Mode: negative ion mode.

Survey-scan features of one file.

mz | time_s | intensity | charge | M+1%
402.918 | 44 | 5.8e2 | 1 | 37
938.728 | 44 | 4.4e2 | 1 | 35
662.834 | 44 | 3.9e2 | 1 | 41
274.958 | 44 | 3.8e2 | - | -
273.961 | 44 | 3.6e2 | - | -
1068.688 | 44 | 3.1e2 | - | -
146.961 | 44 | 2.5e2 | - | -
1328.605 | 44 | 1.7e2 | - | -
1053.706 | 44 | 1.6e2 | - | -
305.922 | 44 | 1.4e2 | - | -
568.827 | 44 | 1.3e2 | - | -
520.866 | 44 | 1.2e2 | - | -
306.917 | 44 | 9.1e1 | - | -
1344.578 | 44 | 8.1e1 | - | -
118.967 | 44 | 7.0e1 | - | -
1127.661 | 44 | 6.0e1 | - | -
158.978 | 46 | 4.3e2 | - | -
107.995 | 51 | 4.2e1 | - | -
565.049 | 53 | 4.8e2 | 1 | 20
604.004 | 53 | 2.6e1 | - | -
606.075 | 54 | 1.2e2 | - | -
243.902 | 54 | 7.1e1 | - | -
103.920 | 54 | 2.1e1 | - | -
535.036 | 55 | 4.9e1 | - | -
110.976 | 56 | 1.9e2 | - | -
259.018 | 56 | 4.5e1 | - | -
437.051 | 57 | 2.2e3 | - | -
436.546 | 57 | 8.3e2 | 1 | 11
436.683 | 57 | 7.5e2 | - | -
873.090 | 57 | 3.7e2 | - | -
440.048 | 57 | 2.5e2 | - | -
1372.065 | 57 | 1.4e2 | - | -
436.371 | 57 | 1.4e2 | - | -
875.090 | 57 | 1.3e2 | - | -
563.925 | 57 | 1.3e2 | - | -
561.923 | 57 | 8.6e1 | - | -
994.994 | 57 | 4.3e1 | - | -
434.025 | 57 | 3.5e1 | - | -
1013.992 | 57 | 3.5e1 | - | -
112.988 | 57 | 2.4e1 | - | -
438.042 | 58 | 2.2e3 | - | -
911.047 | 58 | 1.9e3 | - | -
913.048 | 58 | 8.6e2 | 1 | 31
372.044 | 58 | 5.7e2 | 1 | 19
895.076 | 58 | 4.6e2 | 1 | 35
1366.062 | 58 | 2.5e2 | - | -
1368.057 | 58 | 2.4e2 | 1 | 44
1386.053 | 58 | 2.3e2 | - | -
1388.056 | 58 | 1.7e2 | - | -
571.973 | 58 | 1.2e2 | - | -
437.372 | 58 | 9.4e1 | - | -
617.970 | 58 | 8.2e1 | - | -
555.991 | 58 | 7.5e1 | - | -
929.014 | 58 | 6.9e1 | - | -
565.929 | 58 | 5.0e1 | - | -
573.966 | 58 | 3.9e1 | - | -
218.907 | 58 | 3.6e1 | - | -
614.988 | 58 | 2.9e1 | - | -
572.963 | 58 | 2.8e1 | - | -
579.937 | 58 | 2.2e1 | - | -
625.985 | 59 | 1.6e2 | 1 | 36
133.014 | 59 | 1.5e2 | - | -
1026.982 | 59 | 1.2e2 | - | -
115.005 | 59 | 9.4e1 | - | -
216.904 | 59 | 8.7e1 | - | -
1101.004 | 59 | 5.5e1 | - | -
210.906 | 59 | 5.0e1 | - | -
629.990 | 59 | 4.4e1 | - | -
258.895 | 59 | 3.2e1 | - | -
160.890 | 59 | 2.0e1 | - | -
214.904 | 60 | 6.2e1 | - | -
260.897 | 60 | 4.6e1 | - | -
761.909 | 60 | 3.3e1 | - | -
244.853 | 60 | 2.1e1 | - | -
1040.954 | 60 | 2.0e1 | - | -
212.906 | 61 | 3.1e1 | - | -
620.969 | 61 | 2.2e1 | - | -
178.022 | 61 | 2.1e1 | - | -
144.897 | 64 | 1.9e1 | - | -
402.788 | 65 | 3.7e1 | - | -
400.787 | 65 | 3.6e1 | - | -
404.787 | 65 | 3.2e1 | - | -
300.943 | 65 | 1.9e1 | - | -
212.904 | 66 | 3.0e1 | - | -
406.788 | 66 | 2.7e1 | - | -
403.787 | 67 | 3.9e1 | - | -
322.955 | 67 | 3.2e1 | - | -
164.893 | 72 | 3.6e1 | - | -
250.941 | 73 | 3.9e1 | - | -
563.915 | 74 | 3.1e1 | - | -
424.027 | 76 | 7.8e2 | - | -
423.032 | 76 | 6.8e2 | - | -
122.968 | 76 | 2.9e1 | - | -
493.959 | 82 | 3.2e1 | - | -
304.784 | 82 | 1.9e1 | - | -
158.892 | 83 | 4.0e1 | - | -
361.999 | 84 | 4.8e1 | - | -
911.034 | 84 | 2.1e1 | - | -
620.006 | 84 | 1.9e1 | - | -
161.891 | 85 | 3.9e1 | - | -
